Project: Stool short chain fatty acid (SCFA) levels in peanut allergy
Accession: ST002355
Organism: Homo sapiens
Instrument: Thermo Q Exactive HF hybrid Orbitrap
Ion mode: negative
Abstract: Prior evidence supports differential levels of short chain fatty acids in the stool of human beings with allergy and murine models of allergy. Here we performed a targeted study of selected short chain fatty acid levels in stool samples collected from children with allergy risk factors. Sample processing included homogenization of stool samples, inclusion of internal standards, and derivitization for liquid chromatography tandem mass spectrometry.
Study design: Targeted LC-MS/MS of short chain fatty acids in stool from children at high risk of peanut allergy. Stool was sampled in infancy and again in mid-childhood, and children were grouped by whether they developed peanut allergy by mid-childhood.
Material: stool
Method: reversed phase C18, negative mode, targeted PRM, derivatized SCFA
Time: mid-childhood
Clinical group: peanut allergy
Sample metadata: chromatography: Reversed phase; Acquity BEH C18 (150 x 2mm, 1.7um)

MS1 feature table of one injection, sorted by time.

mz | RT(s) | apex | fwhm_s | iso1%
291.8838 | 429 | 1.2e4 | 3 | -
187.0730 | 429 | 3.1e4 | 7 | -
237.0628 | 429 | 2.0e4 | 28 | -
279.1105 | 429 | 1.9e4 | 2 | -
299.0900 | 429 | 1.8e4 | 5 | -
305.1006 | 429 | 1.8e4 | 9 | -
197.0464 | 429 | 1.8e4 | 9 | -
161.0545 | 429 | 1.7e4 | 8 | -
162.0494 | 429 | 1.6e4 | 6 | -
286.0948 | 429 | 1.6e4 | 8 | -
306.1212 | 429 | 1.6e4 | 4 | -
217.0919 | 429 | 1.5e4 | 3 | -
317.1005 | 429 | 1.5e4 | 3 | -
323.1376 | 429 | 1.4e4 | 4 | -
210.0517 | 430 | 2.0e4 | 18 | -
244.1203 | 430 | 1.9e4 | 21 | -
176.0934 | 430 | 1.9e4 | 40 | -
319.1162 | 430 | 1.9e4 | 12 | -
330.1323 | 430 | 1.8e4 | 6 | -
254.0897 | 430 | 1.7e4 | 14 | -
294.1211 | 430 | 1.7e4 | 3 | -
297.1218 | 430 | 1.6e4 | 6 | -
313.1169 | 430 | 1.6e4 | 5 | -
163.0255 | 430 | 1.5e4 | 3 | -
230.0783 | 430 | 1.5e4 | 2 | -
199.0835 | 430 | 1.5e4 | 4 | -
213.0628 | 430 | 1.4e4 | 4 | -
182.0928 | 430 | 1.3e4 | 2 | -
295.1058 | 430 | 1.5e4 | 1 | -
247.9237 | 430 | 1.5e4 | 6 | -
272.0793 | 430 | 2.0e4 | 4 | -
209.1040 | 430 | 1.8e4 | 5 | -
179.0648 | 430 | 1.7e4 | 7 | -
197.0577 | 430 | 1.7e4 | 5 | -
202.1094 | 430 | 1.6e4 | 3 | -
245.1043 | 430 | 1.5e4 | 3 | -
288.1217 | 430 | 1.5e4 | 7 | -
295.0951 | 430 | 1.4e4 | 4 | -
259.0839 | 430 | 1.4e4 | 3 | -
271.1315 | 430 | 1.4e4 | 2 | -
242.0788 | 430 | 1.3e4 | 4 | -
254.1161 | 430 | 1.3e4 | 2 | -
260.0902 | 430 | 1.3e4 | 3 | -
213.0551 | 431 | 2.1e4 | 7 | -
228.0990 | 431 | 1.6e4 | 9 | -
294.8703 | 431 | 1.5e4 | 19 | -
293.1006 | 431 | 1.5e4 | 4 | -
226.1096 | 431 | 1.5e4 | 9 | -
221.0789 | 431 | 1.5e4 | 6 | -
309.1108 | 431 | 1.4e4 | 2 | -
159.0402 | 431 | 2.1e4 | 9 | -
261.0994 | 431 | 1.9e4 | 4 | -
314.1011 | 431 | 1.8e4 | 8 | -
208.0626 | 431 | 1.8e4 | 8 | -
206.0759 | 431 | 1.8e4 | 8 | -
283.1059 | 431 | 1.7e4 | 21 | -
314.1374 | 431 | 1.7e4 | 16 | -
241.0499 | 431 | 1.6e4 | 11 | -
225.0549 | 431 | 1.6e4 | 6 | -
264.0741 | 431 | 1.6e4 | 5 | -
268.0843 | 431 | 1.6e4 | 7 | -
175.0255 | 431 | 1.6e4 | 11 | -
296.0902 | 431 | 1.5e4 | 4 | -
327.1325 | 431 | 1.4e4 | 6 | -
172.0720 | 431 | 1.3e4 | 3 | -
249.0894 | 431 | 2.2e4 | 4 | -
183.0881 | 431 | 2.0e4 | 8 | -
227.0937 | 431 | 1.8e4 | 9 | -
154.9415 | 431 | 1.8e4 | 23 | -
246.0632 | 431 | 1.8e4 | 8 | -
180.0520 | 431 | 1.8e4 | 3 | -
290.0898 | 431 | 1.7e4 | 7 | -
224.0576 | 431 | 1.6e4 | 6 | -
304.1054 | 431 | 1.6e4 | 2 | -
171.0305 | 431 | 1.6e4 | 5 | -
268.1055 | 431 | 1.6e4 | 11 | -
232.1202 | 431 | 1.6e4 | 3 | -
342.1322 | 431 | 1.5e4 | 3 | -
186.0436 | 431 | 1.5e4 | 5 | -
245.0681 | 431 | 1.5e4 | 3 | -
340.1165 | 431 | 1.4e4 | 5 | -
173.0655 | 431 | 1.4e4 | 6 | -
337.1171 | 431 | 1.4e4 | 5 | -
187.0386 | 431 | 1.4e4 | 6 | -
212.9825 | 431 | 1.2e4 | 2 | -
168.9886 | 432 | 1.3e4 | 3 | -
191.9308 | 432 | 1.2e4 | 1 | -
261.0741 | 432 | 1.3e4 | 5 | -
189.9233 | 432 | 1.2e4 | 5 | -
299.0900 | 433 | 1.6e4 | 2 | -
249.1104 | 433 | 1.5e4 | 2 | -
295.1059 | 433 | 1.5e4 | 2 | -
278.1160 | 433 | 1.5e4 | 4 | -
254.0792 | 433 | 1.2e4 | 1 | -
153.0490 | 433 | 1.1e4 | 3 | -
319.0798 | 433 | 1.8e4 | 4 | -
293.1006 | 433 | 1.5e4 | 3 | -
191.9295 | 433 | 1.5e4 | 3 | -
206.0931 | 433 | 1.2e4 | 3 | -
216.8299 | 433 | 1.0e4 | 3 | -
163.0253 | 433 | 1.5e4 | 2 | -
203.8685 | 433 | 1.4e4 | 8 | -
182.8994 | 433 | 1.3e4 | 5 | -
313.1168 | 433 | 1.2e4 | 3 | -
307.1162 | 433 | 1.1e4 | 3 | -
241.0730 | 433 | 1.0e4 | 2 | -
170.8701 | 434 | 1.4e4 | 6 | -
174.9144 | 434 | 1.2e4 | 2 | -
266.8827 | 434 | 2.3e4 | 11 | -
245.1043 | 434 | 1.6e4 | 4 | -
304.1054 | 434 | 1.0e4 | 2 | -
201.8016 | 435 | 1.4e4 | 6 | -
243.9468 | 435 | 1.4e4 | 5 | -
349.9376 | 435 | 1.3e4 | 4 | -
160.8919 | 435 | 1.2e4 | 4 | -
235.0737 | 435 | 1.3e4 | 1 | -
251.9952 | 435 | 1.1e4 | 2 | -
182.0928 | 435 | 1.3e4 | 2 | -
171.8313 | 435 | 1.3e4 | 2 | -
236.1151 | 435 | 1.0e4 | 1 | -
248.8870 | 435 | 1.9e4 | 5 | -
154.9227 | 435 | 1.5e4 | 11 | -
216.0128 | 435 | 1.2e4 | 5 | -
252.9163 | 435 | 1.1e4 | 3 | -
176.9513 | 435 | 1.1e4 | 3 | -
212.9825 | 435 | 1.0e4 | 1 | -
171.0402 | 436 | 1.1e4 | 3 | -
163.9405 | 436 | 1.4e4 | 11 | -
203.8440 | 436 | 1.2e4 | 4 | -
228.9939 | 436 | 1.2e4 | 3 | -
309.8702 | 436 | 1.1e4 | 4 | -
194.9269 | 436 | 1.3e4 | 15 | -
171.0305 | 436 | 1.2e4 | 2 | -
220.1466 | 436 | 1.2e4 | 5 | -
212.9789 | 436 | 1.8e4 | 25 | -
241.8919 | 436 | 1.7e4 | 14 | -
265.8510 | 436 | 1.4e4 | 5 | -
174.9965 | 436 | 1.2e4 | 3 | -
191.9308 | 437 | 1.5e4 | 6 | -
190.0140 | 437 | 1.4e4 | 13 | -
307.8562 | 437 | 1.4e4 | 13 | -
232.9443 | 437 | 1.4e4 | 8 | -
264.0739 | 437 | 1.6e4 | 5 | -
254.1160 | 437 | 1.3e4 | 5 | -
291.0075 | 437 | 1.3e4 | 6 | -
306.1111 | 437 | 1.2e4 | 3 | -
171.9571 | 437 | 1.2e4 | 6 | -
292.8724 | 437 | 1.2e4 | 3 | -
168.9886 | 438 | 1.7e4 | 9 | -
186.0435 | 438 | 1.6e4 | 5 | -
197.0464 | 438 | 1.5e4 | 5 | -
170.0716 | 438 | 1.5e4 | 11 | -
355.1276 | 438 | 1.3e4 | 2 | -
261.0741 | 438 | 1.3e4 | 3 | -
259.0838 | 438 | 1.2e4 | 2 | -
174.0301 | 438 | 1.8e4 | 6 | -
295.1060 | 438 | 1.6e4 | 5 | -
295.0950 | 438 | 1.6e4 | 6 | -
188.0673 | 438 | 1.6e4 | 2 | -
246.0632 | 438 | 1.5e4 | 6 | -
206.0759 | 438 | 1.3e4 | 5 | -
273.0170 | 438 | 1.3e4 | 5 | -
233.1155 | 438 | 1.1e4 | 2 | -
156.9149 | 438 | 1.4e4 | 20 | -
174.9142 | 438 | 1.2e4 | 4 | -
293.1006 | 438 | 1.2e4 | 2 | -
268.8798 | 439 | 1.6e4 | 13 | -
205.8667 | 439 | 1.3e4 | 3 | -
216.8295 | 439 | 1.1e4 | 3 | -
162.0494 | 439 | 1.5e4 | 4 | -
248.8870 | 439 | 1.3e4 | 3 | -
220.1466 | 439 | 1.1e4 | 2 | -
250.0844 | 439 | 1.6e4 | 4 | -
172.0720 | 439 | 1.4e4 | 4 | -
161.0559 | 439 | 1.4e4 | 6 | -
187.0386 | 439 | 1.4e4 | 3 | -
304.1055 | 439 | 1.2e4 | 2 | -
275.9061 | 439 | 2.0e4 | 27 | -
247.9236 | 439 | 1.7e4 | 21 | -
328.9039 | 439 | 1.3e4 | 13 | -
228.9938 | 439 | 1.1e4 | 2 | -
189.9222 | 439 | 1.1e4 | 2 | -
153.9323 | 439 | 8.9e3 | 2 | -
169.8327 | 440 | 3.8e4 | 2 | -
163.8965 | 440 | 2.2e4 | 20 | -
199.9208 | 440 | 1.6e4 | 12 | -
259.8162 | 440 | 1.5e4 | 12 | -
201.8015 | 440 | 1.5e4 | 4 | -
182.8993 | 440 | 1.2e4 | 2 | -
226.9273 | 440 | 1.2e4 | 2 | -
156.8943 | 440 | 1.0e4 | 3 | -
309.8702 | 440 | 9.8e3 | 5 | -
330.1323 | 441 | 1.7e4 | 7 | -
163.0256 | 441 | 1.6e4 | 4 | -
241.0498 | 441 | 1.4e4 | 3 | -
206.0930 | 441 | 1.2e4 | 2 | -
191.9309 | 441 | 1.4e4 | 3 | -
171.8312 | 441 | 1.4e4 | 5 | -
254.9169 | 441 | 1.2e4 | 3 | -
243.9468 | 441 | 1.2e4 | 6 | -
246.0632 | 441 | 1.7e4 | 2 | -
264.0740 | 441 | 1.5e4 | 3 | -
202.1093 | 441 | 1.4e4 | 5 | -
172.0719 | 442 | 1.6e4 | 3 | -
191.9312 | 442 | 1.2e4 | 3 | -
253.1207 | 442 | 1.0e4 | 2 | -
265.8510 | 442 | 1.7e4 | 7 | -
273.0169 | 442 | 1.4e4 | 4 | -
216.0128 | 442 | 1.3e4 | 5 | -
164.8353 | 442 | 1.1e4 | 4 | -
241.0105 | 442 | 1.1e4 | 2 | -
313.1169 | 442 | 1.6e4 | 1 | -
249.0894 | 442 | 1.6e4 | 7 | -
156.9746 | 442 | 1.3e4 | 3 | -
228.9939 | 442 | 1.3e4 | 2 | -
252.9034 | 443 | 1.4e4 | 4 | -
227.9665 | 443 | 1.4e4 | 10 | -
182.8994 | 443 | 1.3e4 | 5 | -
174.9142 | 443 | 1.2e4 | 2 | -
203.8439 | 443 | 1.1e4 | 5 | -
205.8667 | 444 | 1.5e4 | 2 | -
232.9443 | 444 | 1.2e4 | 3 | -
236.1151 | 444 | 1.4e4 | 3 | -
325.1845 | 444 | 9.9e3 | 2 | -
187.0730 | 444 | 2.3e4 | 16 | -
206.0931 | 444 | 1.6e4 | 4 | -
294.8703 | 444 | 1.5e4 | 9 | -
163.0260 | 444 | 1.5e4 | 2 | -
317.1004 | 444 | 1.4e4 | 4 | -
162.0494 | 445 | 2.1e4 | 21 | -
314.1374 | 445 | 1.9e4 | 9 | -
174.0246 | 445 | 1.7e4 | 32 | -
232.1202 | 445 | 1.5e4 | 3 | -
261.0742 | 445 | 1.3e4 | 3 | -
306.1211 | 445 | 1.3e4 | 2 | -
351.1326 | 445 | 1.9e4 | 8 | -
294.1212 | 445 | 1.9e4 | 6 | -
306.9192 | 445 | 1.6e4 | 17 | -
162.0188 | 445 | 1.6e4 | 27 | -
174.0302 | 445 | 2.6e4 | 12 | -
330.1323 | 445 | 2.3e4 | 4 | -
275.1265 | 445 | 2.1e4 | 31 | -
254.0897 | 445 | 2.0e4 | 7 | -
246.0632 | 445 | 2.0e4 | 11 | -
252.0739 | 445 | 2.0e4 | 21 | -
293.1006 | 445 | 1.9e4 | 9 | -
235.0737 | 445 | 1.8e4 | 14 | -
325.1169 | 445 | 1.8e4 | 22 | -
286.0948 | 445 | 1.8e4 | 8 | -
313.1169 | 445 | 1.7e4 | 7 | -
202.1094 | 445 | 1.7e4 | 13 | -
297.1218 | 445 | 1.7e4 | 7 | -
249.1105 | 445 | 1.6e4 | 7 | -
253.1208 | 445 | 1.4e4 | 2 | -
256.0841 | 446 | 4.2e4 | 6 | -
312.1217 | 446 | 4.1e4 | 4 | -
188.0460 | 446 | 3.9e4 | 6 | -
242.0682 | 446 | 3.6e4 | 9 | -
253.0943 | 446 | 3.5e4 | 7 | -
299.1263 | 446 | 2.8e4 | 4 | -
291.1214 | 446 | 2.7e4 | 5 | -
313.1058 | 446 | 2.3e4 | 12 | -
227.0937 | 446 | 2.2e4 | 8 | -
272.0903 | 446 | 2.1e4 | 33 | -
184.0510 | 446 | 2.1e4 | 13 | -
306.1111 | 446 | 2.1e4 | 5 | -
197.0464 | 446 | 2.0e4 | 4 | -
165.0297 | 446 | 2.0e4 | 16 | -
295.1060 | 446 | 2.0e4 | 12 | -
296.0902 | 446 | 2.0e4 | 2 | -
250.0844 | 446 | 2.0e4 | 6 | -
245.1043 | 446 | 2.0e4 | 7 | -
167.0647 | 446 | 2.0e4 | 13 | -
175.0256 | 446 | 2.0e4 | 8 | -
314.1011 | 446 | 1.9e4 | 11 | -
242.0791 | 446 | 1.9e4 | 8 | -
323.1375 | 446 | 1.8e4 | 9 | -
245.0681 | 446 | 1.7e4 | 3 | -
206.0759 | 446 | 1.7e4 | 4 | -
172.0720 | 446 | 1.7e4 | 10 | -
171.0402 | 446 | 1.7e4 | 7 | -
251.9952 | 446 | 1.6e4 | 4 | -
186.0436 | 446 | 1.6e4 | 5 | -
322.1060 | 446 | 1.5e4 | 3 | -
203.8685 | 446 | 1.5e4 | 2 | -
241.8919 | 446 | 1.5e4 | 12 | -
256.1205 | 446 | 1.4e4 | 5 | -
154.0401 | 446 | 1.3e4 | 6 | -
260.1154 | 446 | 3.7e4 | 5 | -
261.0994 | 446 | 2.3e4 | 11 | -
217.0919 | 446 | 2.3e4 | 7 | -
158.0562 | 446 | 2.2e4 | 37 | -
241.0498 | 446 | 2.0e4 | 4 | -
342.1322 | 446 | 2.0e4 | 8 | -
197.0578 | 446 | 2.0e4 | 18 | -
307.1063 | 446 | 2.0e4 | 2 | -
226.1096 | 446 | 1.9e4 | 15 | -
214.1094 | 446 | 1.9e4 | 12 | -
290.0897 | 446 | 1.9e4 | 23 | -
264.0741 | 446 | 1.9e4 | 3 | -
268.0843 | 446 | 1.8e4 | 6 | -
224.0575 | 446 | 1.8e4 | 3 | -
254.0793 | 446 | 1.8e4 | 3 | -
299.0900 | 446 | 1.8e4 | 3 | -
199.0834 | 446 | 1.8e4 | 2 | -
221.0789 | 446 | 1.8e4 | 10 | -
278.1161 | 446 | 1.8e4 | 3 | -
311.1265 | 446 | 1.7e4 | 3 | -
174.0495 | 446 | 1.7e4 | 3 | -
295.0950 | 446 | 1.7e4 | 3 | -
187.0386 | 446 | 1.7e4 | 3 | -
170.0716 | 446 | 1.6e4 | 10 | -
292.8725 | 446 | 1.4e4 | 6 | -
199.9208 | 446 | 1.4e4 | 3 | -
234.0520 | 447 | 2.9e4 | 6 | -
192.0602 | 447 | 2.3e4 | 24 | -
304.1053 | 447 | 2.2e4 | 3 | -
272.0793 | 447 | 2.0e4 | 8 | -
340.1166 | 447 | 2.0e4 | 5 | -
305.1005 | 447 | 2.0e4 | 9 | -
327.1325 | 447 | 1.9e4 | 3 | -
210.0516 | 447 | 1.8e4 | 2 | -
151.0252 | 447 | 1.7e4 | 4 | -
194.0759 | 447 | 1.6e4 | 11 | -
163.8965 | 447 | 2.0e4 | 25 | -
162.8926 | 447 | 1.5e4 | 2 | -
266.8827 | 448 | 1.4e4 | 9 | -
205.1091 | 448 | 1.3e4 | 6 | -
174.9143 | 448 | 1.3e4 | 4 | -
154.9273 | 448 | 1.5e4 | 3 | -
209.9350 | 448 | 1.2e4 | 2 | -
241.1206 | 448 | 1.2e4 | 2 | -
232.1202 | 448 | 1.2e4 | 1 | -
268.8798 | 448 | 1.2e4 | 3 | -
216.0128 | 448 | 1.1e4 | 3 | -
292.8727 | 448 | 1.0e4 | 1 | -
248.8999 | 448 | 1.7e4 | 3 | -
214.1094 | 448 | 1.5e4 | 3 | -
182.8960 | 448 | 1.5e4 | 5 | -
215.0338 | 448 | 1.4e4 | 3 | -
171.9571 | 448 | 1.4e4 | 4 | -
226.9945 | 448 | 1.2e4 | 2 | -
251.9952 | 448 | 1.2e4 | 2 | -
328.9039 | 448 | 1.2e4 | 3 | -
378.9187 | 449 | 2.1e4 | 126 | -
204.9342 | 449 | 1.7e4 | 14 | -
228.9633 | 449 | 1.6e4 | 14 | -
203.8685 | 449 | 1.4e4 | 4 | -
190.0140 | 449 | 1.3e4 | 3 | -
306.0498 | 449 | 1.9e4 | 4 | -
187.0386 | 449 | 1.3e4 | 2 | -
170.8700 | 449 | 1.4e4 | 2 | -
232.9442 | 449 | 1.3e4 | 2 | -
295.0950 | 450 | 1.2e4 | 3 | -
330.1321 | 450 | 1.4e4 | 2 | -
254.0792 | 450 | 1.4e4 | 7 | -
205.8667 | 450 | 1.4e4 | 3 | -
272.0793 | 450 | 1.4e4 | 3 | -
163.0252 | 450 | 1.3e4 | 2 | -
246.9419 | 450 | 1.3e4 | 2 | -
252.9163 | 450 | 1.1e4 | 2 | -
307.1062 | 450 | 1.4e4 | 3 | -
336.1217 | 450 | 1.3e4 | 3 | -
216.9368 | 450 | 2.4e4 | 68 | -
182.9210 | 451 | 2.2e4 | 14 | -
168.9886 | 451 | 1.3e4 | 2 | -
306.9192 | 451 | 1.5e4 | 1 | -
325.1844 | 451 | 1.4e4 | 6 | -
296.1443 | 451 | 1.8e4 | 4 | -
307.8562 | 451 | 1.4e4 | 6 | -
308.1267 | 452 | 2.1e4 | 3 | -
314.1010 | 452 | 1.7e4 | 6 | -
323.1376 | 452 | 1.6e4 | 3 | -
161.0559 | 452 | 1.6e4 | 11 | -
299.0900 | 452 | 1.5e4 | 2 | -
261.0994 | 452 | 1.5e4 | 1 | -
173.0655 | 452 | 1.7e4 | 22 | -
153.0490 | 452 | 1.7e4 | 16 | -
241.0498 | 452 | 1.7e4 | 8 | -
228.0523 | 452 | 1.6e4 | 5 | -
340.1165 | 452 | 1.6e4 | 2 | -
245.1043 | 452 | 1.5e4 | 3 | -
180.0601 | 452 | 1.4e4 | 6 | -
215.0338 | 452 | 1.2e4 | 2 | -
265.8900 | 452 | 1.6e4 | 7 | -
162.8926 | 452 | 1.5e4 | 5 | -
273.0169 | 452 | 1.4e4 | 3 | -
243.9468 | 452 | 1.3e4 | 5 | -
328.9039 | 452 | 1.4e4 | 3 | -
174.9964 | 452 | 1.1e4 | 2 | -
212.9789 | 453 | 1.7e4 | 26 | -
154.8976 | 453 | 1.5e4 | 14 | -
265.8511 | 453 | 1.3e4 | 5 | -
191.9309 | 453 | 1.3e4 | 2 | -
306.9192 | 453 | 1.5e4 | 3 | -
203.8439 | 453 | 1.3e4 | 2 | -
342.1321 | 453 | 1.9e4 | 6 | -
175.0254 | 453 | 1.8e4 | 4 | -
254.1160 | 453 | 1.8e4 | 7 | -
203.8685 | 453 | 1.4e4 | 2 | -
